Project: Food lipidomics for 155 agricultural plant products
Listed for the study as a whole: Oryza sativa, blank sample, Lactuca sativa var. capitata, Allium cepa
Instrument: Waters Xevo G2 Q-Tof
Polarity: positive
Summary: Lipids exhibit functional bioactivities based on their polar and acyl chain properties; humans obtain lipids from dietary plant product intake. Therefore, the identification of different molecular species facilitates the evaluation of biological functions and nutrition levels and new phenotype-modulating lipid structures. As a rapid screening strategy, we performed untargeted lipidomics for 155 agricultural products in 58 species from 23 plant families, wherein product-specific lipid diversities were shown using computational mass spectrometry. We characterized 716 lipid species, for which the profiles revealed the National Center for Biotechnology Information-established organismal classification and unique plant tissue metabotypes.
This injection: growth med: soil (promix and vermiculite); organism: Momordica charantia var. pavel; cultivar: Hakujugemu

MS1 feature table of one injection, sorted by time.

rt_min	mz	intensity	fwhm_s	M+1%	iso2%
9.76	1076.911	5.2e2	7	-	-
9.77	1150.964	5.9e2	7	-	-
9.77	1100.930	5.4e2	4	-	-
9.77	852.831	3.5e2	3	-	-
9.78	391.289	1.1e3	7	-	-
9.78	1026.827	7.5e2	5	-	-
9.78	1193.053	6.2e2	6	-	-
9.78	880.823	5.9e2	4	-	-
9.78	766.759	4.9e2	6	-	-
9.78	139.126	3.4e2	9	-	-
9.79	1034.894	5.4e2	9	-	-
9.79	1050.887	5.3e2	3	-	-
9.79	301.218	4.3e2	8	-	-
9.79	125.112	4.0e2	9	-	-
9.79	922.848	3.9e2	5	-	-
9.79	768.751	3.8e2	3	-	-
9.80	1064.903	1.2e3	3	-	-
9.80	170.126	1.1e3	4	-	-
9.80	872.569	1.0e3	10	-	-
9.80	906.849	5.7e2	7	47	-
9.80	1047.876	4.0e2	8	-	-
9.81	1035.886	6.6e2	8	-	-
9.81	908.529	6.6e2	5	-	-
9.81	1046.897	5.3e2	8	-	-
9.81	427.371	4.3e2	5	-	-
9.81	983.885	3.5e2	5	-	-
9.82	279.163	5.2e2	5	-	-
9.82	392.298	4.2e2	4	-	-
9.82	1024.902	3.7e2	9	-	-
9.82	1088.907	3.6e2	4	-	-
9.83	693.447	4.7e2	5	-	-
9.84	338.345	3.6e2	4	-	-
9.84	717.432	3.5e2	3	-	-
9.85	155.116	4.0e2	7	-	-
9.86	908.838	3.9e2	2	-	-
9.86	171.154	4.4e2	8	-	-
9.86	747.619	3.5e2	3	-	-
9.87	139.124	7.1e2	16	-	-
9.87	114.087	4.0e2	2	-	-
9.87	170.155	3.4e2	2	-	-
9.87	392.282	9.8e2	1	-	-
9.88	427.380	5.7e2	3	-	-
9.88	689.496	5.6e2	6	-	-
9.88	129.103	5.4e2	5	-	-
9.88	450.358	4.8e2	4	-	-
9.88	129.066	3.9e2	3	-	-
9.89	712.490	6.4e2	4	61	-
9.89	183.148	7.9e2	9	-	-
9.89	710.490	3.2e2	3	-	-
9.90	147.932	1.0e3	12	-	-
9.90	895.557	5.4e2	2	-	-
9.90	894.548	4.1e2	8	-	-
9.90	711.468	3.7e2	2	-	-
9.90	873.590	3.5e2	3	-	-
9.90	871.564	1.4e3	11	-	-
9.90	1022.891	9.5e2	2	33	-
9.90	125.105	9.7e2	3	-	-
9.90	171.148	6.1e2	2	-	-
9.90	279.163	5.1e2	1	-	-
9.90	907.505	3.4e2	3	-	-
9.91	1500.400	6.1e2	5	92	-
9.91	710.476	4.5e2	7	-	-
9.91	139.126	3.7e2	3	-	-
9.91	207.165	3.5e2	2	-	-
9.91	908.850	9.0e2	2	-	-
9.91	155.120	5.3e2	4	-	-
9.91	671.456	4.3e2	1	-	-
9.91	167.035	3.3e2	3	-	-
9.92	536.428	1.1e3	2	-	-
9.92	867.872	3.4e2	2	-	-
9.92	1499.429	5.1e2	5	-	-
9.93	149.029	6.0e2	3	-	-
9.93	756.559	4.7e2	2	77	-
9.93	908.471	4.0e2	1	-	-
9.93	1502.445	4.6e2	2	-	-
9.93	142.122	4.2e2	2	-	-
9.93	1498.398	3.8e2	3	-	-
9.93	131.107	3.6e2	2	-	-
9.93	1022.902	8.8e2	1	-	-
9.94	872.578	7.8e2	2	-	-
9.94	1050.962	6.7e2	5	-	-
9.94	714.516	4.8e2	2	-	-
9.94	907.526	3.8e2	1	-	-
9.94	139.120	3.7e2	3	-	-
9.95	690.503	7.2e2	8	-	-
9.95	908.838	6.9e2	2	-	-
9.95	392.287	5.9e2	7	-	-
9.95	932.877	5.7e2	4	-	-
9.95	1499.401	3.8e2	2	-	-
9.95	171.147	9.9e2	2	-	-
9.95	188.960	9.1e2	4	-	-
9.95	125.107	7.9e2	2	-	-
9.95	894.856	7.1e2	2	-	-
9.95	207.159	5.0e2	2	-	-
9.95	1499.373	3.8e2	4	-	-
9.95	217.112	3.4e2	2	-	-
9.95	871.821	3.4e2	1	-	-
9.96	536.438	7.5e2	3	-	-
9.96	893.547	5.0e2	2	63	-
9.96	713.492	4.3e2	5	-	-
